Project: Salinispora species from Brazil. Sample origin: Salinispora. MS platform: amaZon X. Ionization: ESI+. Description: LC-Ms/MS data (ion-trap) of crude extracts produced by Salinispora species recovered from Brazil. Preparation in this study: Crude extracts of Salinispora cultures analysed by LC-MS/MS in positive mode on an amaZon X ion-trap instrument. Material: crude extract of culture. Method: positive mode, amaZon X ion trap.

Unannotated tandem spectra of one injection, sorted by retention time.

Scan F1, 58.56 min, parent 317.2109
strong (>30%): 211.1481
medium (5-30%): 298.2708

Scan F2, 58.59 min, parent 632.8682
strong (>30%): 611.8776 611.4540
medium (5-30%): 612.3969
weak (<5%): 583.4159

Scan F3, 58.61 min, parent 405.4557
strong (>30%): 335.1586 293.1288
medium (5-30%): 387.1488 359.2067 347.2731 338.0547 336.2335 322.0860 295.2728 292.8072 288.2728 277.2069 273.1485 227.0547
weak (<5%): 335.3875 268.8346 259.1483 246.2092

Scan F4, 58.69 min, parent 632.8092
strong (>30%): 611.8774 611.4764
medium (5-30%): 612.3865

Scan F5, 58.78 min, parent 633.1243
strong (>30%): 611.8597 611.4585
medium (5-30%): 612.3917
weak (<5%): 496.8360

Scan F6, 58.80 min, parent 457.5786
strong (>30%): 369.1808 313.1473 261.0967
medium (5-30%): 440.1792 431.2731 419.3047 415.3978 413.2726 411.2550 389.1194 357.1171 343.2108 339.2733 320.9918 263.1481 231.1484
weak (<5%): 439.3665 385.2410 370.2430 319.0883 303.0521 217.0223

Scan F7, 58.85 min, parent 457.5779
strong (>30%): 313.1697 261.1049
medium (5-30%): 440.2755 413.9293 383.2115 377.2422 373.1464 370.1992 369.1774 367.4293 355.1484 343.0600 339.1764 337.1938 314.2038 282.1173 275.0001
weak (<5%): 421.2422 419.2108 288.2734 275.8982 263.0546

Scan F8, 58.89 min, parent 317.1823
strong (>30%): 284.1808 274.1837 248.9918

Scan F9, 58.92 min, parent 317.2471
strong (>30%): 287.2107 261.0522 259.1794 257.1487

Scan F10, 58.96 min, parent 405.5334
strong (>30%): 336.1805 335.1830 321.1228 293.0860 268.9609
medium (5-30%): 377.2091 361.2414 359.1161 346.3979 315.2415 303.3038 277.1784 210.0225
weak (<5%): 345.0869 291.1784

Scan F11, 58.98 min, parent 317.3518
strong (>30%): 298.2730 260.9921

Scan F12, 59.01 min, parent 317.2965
strong (>30%): 298.2101 273.0542 249.8973

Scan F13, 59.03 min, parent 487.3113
strong (>30%): 305.1305
medium (5-30%): 469.1746 468.4295 446.2749 445.2836 441.3036 399.1547 319.0860 306.2258
weak (<5%): 470.3943 459.1489 443.3043 442.3051 426.2712 412.3982 401.1015 385.3361 382.1799 305.3302 245.1169 219.0858 204.9605

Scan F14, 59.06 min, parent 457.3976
strong (>30%): 313.1202 261.0812
medium (5-30%): 428.2734 419.2422 413.3047 411.2797 389.9618 389.0871 369.3677 369.2379 353.1798 321.8046 314.1203
weak (<5%): 414.2426 410.2165 399.2874 351.3044 337.0905 329.2109 320.9297 313.9002 304.9606

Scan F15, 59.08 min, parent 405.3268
strong (>30%): 335.2083 293.1673
medium (5-30%): 391.2421 390.2733 387.1181 369.0552 360.4360 359.1023 356.2117 349.1796 336.9923 321.1672 294.0659 277.2424 264.9918 262.1797 210.1169
weak (<5%): 360.2111 336.1473 299.9926 254.9296 225.0228

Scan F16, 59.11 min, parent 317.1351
strong (>30%): 288.9294 271.1165 257.0850
medium (5-30%): 211.1420

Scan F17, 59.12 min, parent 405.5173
strong (>30%): 370.2646 335.1973 321.0774 293.1435
medium (5-30%): 388.2563 387.1607 360.3042 359.0959 337.0858 319.0559 315.0854 291.1606 277.1813 267.0786 263.1481
weak (<5%): 387.3313 322.2098 316.0536 294.1797 244.9917 240.0850 220.9601

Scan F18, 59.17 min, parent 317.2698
strong (>30%): 255.1494 215.9603

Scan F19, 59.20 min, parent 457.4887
strong (>30%): 369.2000 313.1463 261.0775
medium (5-30%): 440.3304 412.3278 411.1390 389.0606 371.9919 357.1262 353.1612 343.2458 327.1812 320.9258 314.1741 309.1169 301.1669 202.8980
weak (<5%): 438.2176 370.3186 355.1476 291.0548 209.0232

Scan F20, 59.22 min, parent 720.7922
strong (>30%): 717.3376 709.5559 707.1134 690.9923 690.5034
medium (5-30%): 716.8409 710.7783 706.4009 703.5018 702.5297 702.3057 700.4909 697.4721 681.2422 659.2985 653.5048 641.0239 617.4612 554.8986 490.3672 426.2421 408.8380

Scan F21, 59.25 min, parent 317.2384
strong (>30%): 298.1793 256.2421 205.0543
medium (5-30%): 271.1771

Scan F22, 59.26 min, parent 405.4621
strong (>30%): 336.2181 335.1692 321.2481 293.1485
medium (5-30%): 388.2109 377.3353 362.3046 360.1051 359.0880 347.3045 336.8983 315.1791 305.2108 295.2662 279.2738 277.1116 273.9604 273.1479
weak (<5%): 387.2091 386.2733 355.3353 311.2108

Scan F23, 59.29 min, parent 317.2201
strong (>30%): 261.2076
medium (5-30%): 245.1794 220.2087

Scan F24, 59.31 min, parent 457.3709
strong (>30%): 369.2352 313.1335 261.0902
medium (5-30%): 439.1490 427.7112 413.2734 411.3413 399.3679 389.1567 388.1017 373.0545 371.1183 370.2310 354.1784 343.2506 337.2265 314.1167 313.3153 275.1338 247.0860 234.9924 217.1715

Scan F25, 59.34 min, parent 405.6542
strong (>30%): 335.1603 293.0922
medium (5-30%): 360.1485 359.0955 342.1488 336.3360 321.1872 320.9603 306.1484 294.0546 289.0546 274.1171 263.9920 251.1478 235.0230 221.0544 202.0860
weak (<5%): 388.3952 373.2733 359.2957 288.2106 255.1447

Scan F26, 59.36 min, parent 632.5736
strong (>30%): 611.8796 611.4595
medium (5-30%): 612.3843

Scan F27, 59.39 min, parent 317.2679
strong (>30%): 301.1481 273.1169 248.9791

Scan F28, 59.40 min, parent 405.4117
strong (>30%): 335.2198 293.1996
medium (5-30%): 387.2424 375.2119 362.2238 359.0549 337.8361 336.2346 322.1170 321.1794 318.2109 294.1171 283.2725 235.0542 208.9291
weak (<5%): 331.1792 327.2733 288.2409 268.9297 252.0846 236.1789 213.0542

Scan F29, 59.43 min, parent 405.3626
strong (>30%): 374.2734 335.1975 293.1023
medium (5-30%): 388.2244 387.2470 386.3690 376.8677 364.1490 358.3669 347.3745 347.1171 345.1468 341.0233 336.2332 334.1809 321.2307 277.1793 248.0858 239.0535 231.1796 216.1167 210.9918

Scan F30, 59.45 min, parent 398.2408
strong (>30%): 380.2136 379.2483 369.2040 314.0983 296.1224 268.0660 240.0387
medium (5-30%): 381.3984 370.0912 330.3406 316.3051 315.1666 309.3777 291.0876 286.0545 285.0536 273.2733 269.0512 267.1123 232.9302 217.0820 212.1168

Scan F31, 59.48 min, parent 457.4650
strong (>30%): 369.2180 313.1279
medium (5-30%): 440.3877 429.1805 424.3990 421.0860 411.3500 383.3387 379.0858 374.2106 370.0239 351.0856 343.3033 337.1875 327.2733 320.8525 314.1991 287.0231 275.0201 261.1152 217.0090
weak (<5%): 420.3361

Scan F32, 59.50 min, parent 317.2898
strong (>30%): 285.0851 249.0235 245.1483
medium (5-30%): 217.0490
weak (<5%): 227.1057

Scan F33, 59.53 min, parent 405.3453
strong (>30%): 359.1509 335.1811 293.1519
medium (5-30%): 388.2736 387.3110 374.2746 366.3356 362.9604 355.2125 336.1538 333.2103 321.0543 293.2395 292.2415 282.1794 277.1476 265.0715 247.2102 236.1168 215.1790 213.0541 206.1484

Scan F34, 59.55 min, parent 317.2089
strong (>30%): 298.2108 273.0543 232.0543
medium (5-30%): 255.1170

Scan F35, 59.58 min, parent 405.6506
strong (>30%): 358.9776 336.1478 335.1532 293.1385 250.1169
medium (5-30%): 388.2433 387.1736 374.2100 372.2731 360.2855 336.8994 335.2927 323.0543 317.0549 315.1796 293.9921 282.0547 269.9623 268.1786 258.1179 223.0858 204.2103

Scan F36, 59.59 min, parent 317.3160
strong (>30%): 271.0855
medium (5-30%): 261.0534 248.9884
weak (<5%): 207.7978

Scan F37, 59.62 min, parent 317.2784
strong (>30%): 284.9889

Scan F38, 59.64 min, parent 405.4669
strong (>30%): 335.2822 293.1967
medium (5-30%): 387.6798 369.1798 359.1148 336.8491 336.2730 331.1484 322.1794 321.1018 295.2421 289.0233 269.0240
weak (<5%): 387.0540 360.2462 313.0868 290.2416 271.1155

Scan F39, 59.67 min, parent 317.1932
strong (>30%): 274.1790 256.1687
medium (5-30%): 298.3026 230.2096

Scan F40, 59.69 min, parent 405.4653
strong (>30%): 335.2075 293.1781
medium (5-30%): 387.3370 378.2759 376.2767 369.3041 363.9619 360.0546 359.1006 347.0234 336.2467 331.1472 322.1506 321.1962 294.1104 291.1794 274.3047 267.1483 235.1163 231.1787 222.9916 200.9921

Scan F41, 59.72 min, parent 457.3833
strong (>30%): 369.1747 313.1248 261.0885
medium (5-30%): 447.9084 440.3433 421.2596 412.1498 389.0949 375.1168 358.0858 343.1052 338.0276 337.2444 289.2559 262.1414 224.1790
weak (<5%): 398.2108 397.3047 388.3392 380.2735 373.1293 338.3382

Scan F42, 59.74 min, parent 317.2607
strong (>30%): 298.0848 245.1795
medium (5-30%): 248.8302

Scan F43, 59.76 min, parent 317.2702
strong (>30%): 253.0853 248.9288

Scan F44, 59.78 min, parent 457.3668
strong (>30%): 369.2217 313.1770 261.1000
medium (5-30%): 440.3590 438.3340 421.0912 411.2597 389.1376 383.4189 377.8981 337.2246 321.9264 314.1666 293.1814 224.0857
weak (<5%): 431.2106 416.0546 343.9921 341.2354 315.0231 275.0800 261.2137

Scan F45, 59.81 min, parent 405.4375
strong (>30%): 335.2326
medium (5-30%): 388.3016 387.1490 359.1224 355.4296 336.2104 313.2105 303.2731 293.1366 277.1172
weak (<5%): 370.3668 368.3361 321.2122 316.9909 315.1486 257.1789

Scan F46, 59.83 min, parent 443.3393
strong (>30%): 261.0935
medium (5-30%): 443.3359 424.3455 407.0859 406.3997 385.1140 375.9299 375.1121 326.2249 292.1934 259.0854 229.0861
weak (<5%): 427.1793 425.2781 415.2109 396.3364 359.0548 343.1170 311.2728 273.1485 233.0542 219.0857

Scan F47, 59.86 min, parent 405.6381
strong (>30%): 335.1776 321.3031 293.0988
medium (5-30%): 378.1807 360.3320 350.2110 337.1198 336.1715 330.2733 319.0232 274.0880 268.9297 226.7733 211.0222
weak (<5%): 403.3362 359.9601 336.8671 335.3885 302.2097 293.2942 236.0848 224.9920

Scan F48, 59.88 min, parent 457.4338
strong (>30%): 369.1824 313.1500
medium (5-30%): 419.2727 411.2654 389.1120 377.2016 370.1762 369.3590 363.0861 343.1416 337.2286 320.9152 314.1125 275.1026 263.1440 261.1203
weak (<5%): 420.1670 388.1187 376.9892 371.1342 352.1793 233.0601

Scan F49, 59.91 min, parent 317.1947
strong (>30%): 273.2107 261.0860 259.1480

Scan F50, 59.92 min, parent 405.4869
strong (>30%): 359.2051 335.1753 294.1483 293.1690
medium (5-30%): 345.0858 337.2107 336.1400 335.3956 332.2736 330.1168 324.3361 321.3318 315.1786 295.0625 293.2834 288.2343 278.2420 277.2390 268.0545 245.0542 202.0859
weak (<5%): 355.2416

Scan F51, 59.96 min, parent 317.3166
strong (>30%): 271.2079 259.1480
medium (5-30%): 232.2099

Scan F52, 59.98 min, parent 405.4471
strong (>30%): 335.2398 293.1212
medium (5-30%): 388.1682 387.2200 367.0862 363.1795 360.3292 359.1150 356.3668 347.2417 336.3060 321.2352 306.2102 294.9925 294.1408 292.0237 268.8934 204.1483
weak (<5%): 337.0228 314.9280 249.8353 236.2098

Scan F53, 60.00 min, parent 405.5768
strong (>30%): 335.2215 293.1391
medium (5-30%): 387.2359 359.2335 359.0088 341.3669 338.1792 337.1939 336.2419 298.0546 293.3353 288.1797 268.8054 223.9610
weak (<5%): 369.3650 367.2734 361.0838 344.0530 333.2740 298.8670 294.0582

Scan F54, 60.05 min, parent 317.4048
strong (>30%): 249.9301 245.0532 232.9604

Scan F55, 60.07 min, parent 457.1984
strong (>30%): 369.2155 313.1377 261.1271
medium (5-30%): 425.9608 420.2798 419.3300 411.3116 398.1168 389.0366 388.1138 372.1142 371.1295 370.1702 345.2552 343.2339 337.2418 314.1081 304.7421 288.0954 233.0092
weak (<5%): 397.1862 271.0427

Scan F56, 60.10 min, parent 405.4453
strong (>30%): 388.2852 335.2331 321.2230 293.1892
medium (5-30%): 373.2112 360.3403 359.1479 345.0854 337.0301 336.4077 336.1476 335.3866 334.2094 320.9299 296.2728 291.1464 268.8441 241.0860 223.0232 210.1794
weak (<5%): 369.2101 337.2255

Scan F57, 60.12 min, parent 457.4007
strong (>30%): 369.2238 313.1057
medium (5-30%): 422.1769 411.2445 390.0627 389.1370 388.1889 378.2420 377.2984 372.1758 370.9438 345.1661 343.2141 337.2390 314.1602 291.0859 275.1458 261.2142 261.0259 233.0691
weak (<5%): 372.9623 320.8611

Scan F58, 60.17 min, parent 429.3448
strong (>30%): 411.1763 387.2353 261.1013
medium (5-30%): 412.2507 411.3833 410.2901 393.1790 385.1489 370.0229 365.3559 361.1954 344.2111 331.1484 326.0548 311.2259 309.1173 303.2093 302.1172 282.8985 263.0371 233.9292 215.1792

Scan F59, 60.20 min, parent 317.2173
strong (>30%): 249.1042
medium (5-30%): 274.3013 261.0823

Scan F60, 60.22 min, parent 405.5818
strong (>30%): 335.2348 293.1210
medium (5-30%): 388.2732 387.3663 374.1791 363.1480 360.2415 359.1923 338.1494 336.2465 303.1480 295.0549 268.8058 246.0236 229.1167 227.1481
weak (<5%): 341.1172 294.1168 269.1775 265.0849 263.0854 208.1790

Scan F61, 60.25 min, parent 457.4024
strong (>30%): 369.2119 313.1239 261.0923 233.0577
medium (5-30%): 440.3108 438.3203 428.2078 397.2422 389.1674 387.9675 370.2933 345.1866 343.1982 337.1857 314.1689 288.0589 261.9535 217.1150
weak (<5%): 399.3311 388.1505 351.9922 333.2420

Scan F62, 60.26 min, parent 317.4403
strong (>30%): 271.0547 213.9916

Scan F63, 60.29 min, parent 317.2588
strong (>30%): 289.0546 287.1170 248.9604 215.0550
medium (5-30%): 301.1420
